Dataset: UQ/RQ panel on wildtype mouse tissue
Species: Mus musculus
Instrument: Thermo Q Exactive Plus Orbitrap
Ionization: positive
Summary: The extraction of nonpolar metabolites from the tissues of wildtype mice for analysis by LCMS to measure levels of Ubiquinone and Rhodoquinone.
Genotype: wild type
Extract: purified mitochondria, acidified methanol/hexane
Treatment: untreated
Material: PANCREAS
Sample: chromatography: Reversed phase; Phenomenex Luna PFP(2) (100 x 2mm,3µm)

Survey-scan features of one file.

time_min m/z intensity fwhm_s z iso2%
7.60 897.729 6.0e4 12 - -
7.60 610.627 5.5e4 7 - -
7.61 881.765 5.0e4 9 - -
7.62 898.754 2.9e4 9 - -
7.62 638.618 2.5e4 4 - -
7.65 767.533 2.3e4 45 - -
7.66 871.718 5.5e4 11 - -
7.67 878.819 3.1e4 14 - -
7.68 686.535 2.4e4 7 - -
7.69 855.744 7.7e4 10 1 -
7.69 686.410 3.8e4 24 - -
7.69 748.547 2.8e4 49 - -
7.69 913.701 2.3e4 10 1 74
7.70 626.668 3.4e4 22 1 -
7.70 872.726 3.3e4 12 - -
7.71 852.806 2.4e4 12 - -
7.71 682.486 2.4e4 46 - -
7.71 601.468 2.3e4 14 - -
7.73 793.590 2.3e4 30 - -
7.80 750.527 2.3e4 4 - -
7.81 686.397 3.7e4 14 - -
7.82 824.776 4.6e4 10 1 19
7.83 829.733 3.4e4 10 1 -
7.83 845.710 2.7e4 10 - -
7.88 890.644 3.1e4 143 - -
7.88 879.611 2.7e4 23 - -
7.89 686.406 4.6e4 16 - -
7.89 774.447 2.6e4 16 - -
7.89 896.726 2.2e4 21 - -
7.90 610.626 6.7e4 17 - -
7.90 734.574 2.1e4 13 - -
7.93 686.542 2.6e4 22 - -
7.93 638.644 2.6e4 9 - -
7.93 836.582 2.5e4 29 - -
7.96 631.537 2.1e4 5 - -
7.98 638.619 2.5e4 11 - -
8.01 610.615 7.4e4 3 - -
8.02 767.535 2.2e4 12 - -
8.04 610.614 6.5e4 1 - -
8.04 686.531 2.3e4 4 - -
